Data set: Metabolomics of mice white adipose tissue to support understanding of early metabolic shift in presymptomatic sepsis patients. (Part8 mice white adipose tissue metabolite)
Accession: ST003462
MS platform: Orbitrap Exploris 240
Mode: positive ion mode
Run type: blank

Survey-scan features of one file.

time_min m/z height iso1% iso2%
9.20 421.223 1.3e6 19 -
9.20 416.268 1.1e6 19 -
9.20 459.179 8.8e5 22 -
9.20 319.284 8.4e5 21 -
9.21 291.253 1.2e6 17 -
9.21 308.280 6.3e5 19 -
9.21 788.093 5.7e5 - -
9.21 352.306 5.7e5 23 -
9.22 273.185 1.5e6 16 -
9.22 335.279 5.9e5 - -
9.23 87.080 2.7e7 - -
9.23 787.870 4.7e5 - -
9.24 788.036 5.6e5 33 -
9.24 746.509 4.5e5 - -
9.25 394.280 1.3e6 19 -
9.25 747.719 4.6e5 - -
9.26 297.204 4.5e7 16 2
9.26 87.080 2.9e7 - -
9.26 257.211 2.7e7 16 1
9.26 275.222 2.0e7 17 1
9.26 399.235 3.7e6 22 -
9.26 183.174 2.4e6 10 -
9.26 571.418 2.4e6 32 -
9.26 313.178 2.3e6 18 7
9.26 359.243 2.1e6 21 -
9.26 292.248 1.3e6 19 -
9.26 579.404 5.9e5 - -
9.26 746.615 5.4e5 - -
9.26 834.215 5.2e5 - -
9.26 318.244 4.9e5 - -
9.27 709.284 5.3e5 - -
9.27 834.451 5.2e5 - -
9.27 746.457 5.2e5 - -
9.28 251.201 3.9e6 17 -
9.28 460.294 3.6e6 21 -
9.28 380.337 3.4e6 21 -
9.28 487.231 1.2e6 - -
9.28 465.249 1.1e6 23 -
9.28 363.311 8.6e5 - -
9.28 787.982 6.4e5 - -
9.28 385.292 4.8e5 - -
9.28 746.562 4.8e5 - -
9.30 268.227 1.1e6 - -
9.30 191.179 9.0e5 - -
9.32 373.306 6.9e5 25 -
9.35 424.363 3.9e6 26 4
9.35 504.320 3.1e6 26 4
9.35 429.319 6.2e5 24 -
9.41 381.298 4.3e6 22 3
9.41 397.271 4.6e5 25 -
9.42 427.267 2.8e6 25 3
9.42 422.311 1.9e6 22 -
9.42 405.285 7.0e5 30 -
9.42 387.274 5.6e5 - -
9.43 468.390 4.1e6 26 4
9.43 548.346 1.5e6 28 -
9.44 359.316 2.7e6 - -
9.44 376.342 8.8e5 24 -
9.44 341.305 8.6e5 24 -
9.45 697.432 5.2e5 78 -
9.46 371.327 1.2e6 24 -
9.47 675.419 6.2e5 87 -
9.48 653.406 9.8e5 69 -
9.49 512.416 2.5e6 29 5
9.49 592.373 1.3e6 29 -
9.49 631.393 1.2e6 93 -
9.50 87.080 2.7e7 - -
9.50 609.380 1.7e6 70 -
9.53 587.366 1.8e6 82 -
9.54 565.353 2.2e6 67 -
9.54 556.442 1.4e6 31 -
9.54 636.399 1.0e6 31 -
9.55 247.227 2.8e6 14 -
9.55 403.233 2.4e6 22 -
9.55 107.070 1.1e6 - -
9.55 258.243 1.0e6 15 -
9.55 425.215 9.2e5 23 -
9.55 329.159 8.4e5 21 -
9.56 73.065 6.9e6 - -
9.56 543.340 2.6e6 62 -
9.57 521.327 2.5e6 64 -
9.58 499.314 2.2e6 62 -
9.58 291.253 1.0e6 - -
9.58 680.425 7.4e5 36 -
9.58 600.468 6.0e5 33 -
9.58 284.331 5.9e5 21 -
9.60 477.301 1.8e6 52 -
9.60 330.337 6.0e5 19 -
9.60 936.568 5.0e5 51 -
9.61 325.199 1.8e6 19 -
9.61 285.206 1.6e6 18 -
9.61 455.288 1.0e6 60 -
9.61 892.542 8.6e5 44 18
9.61 724.451 4.9e5 35 -
9.64 848.516 1.1e6 51 19
9.65 87.080 2.7e7 - -
9.65 804.489 1.2e6 46 17
9.66 427.267 2.5e6 23 -
9.66 422.311 1.2e6 22 -
9.66 405.285 8.5e5 25 -
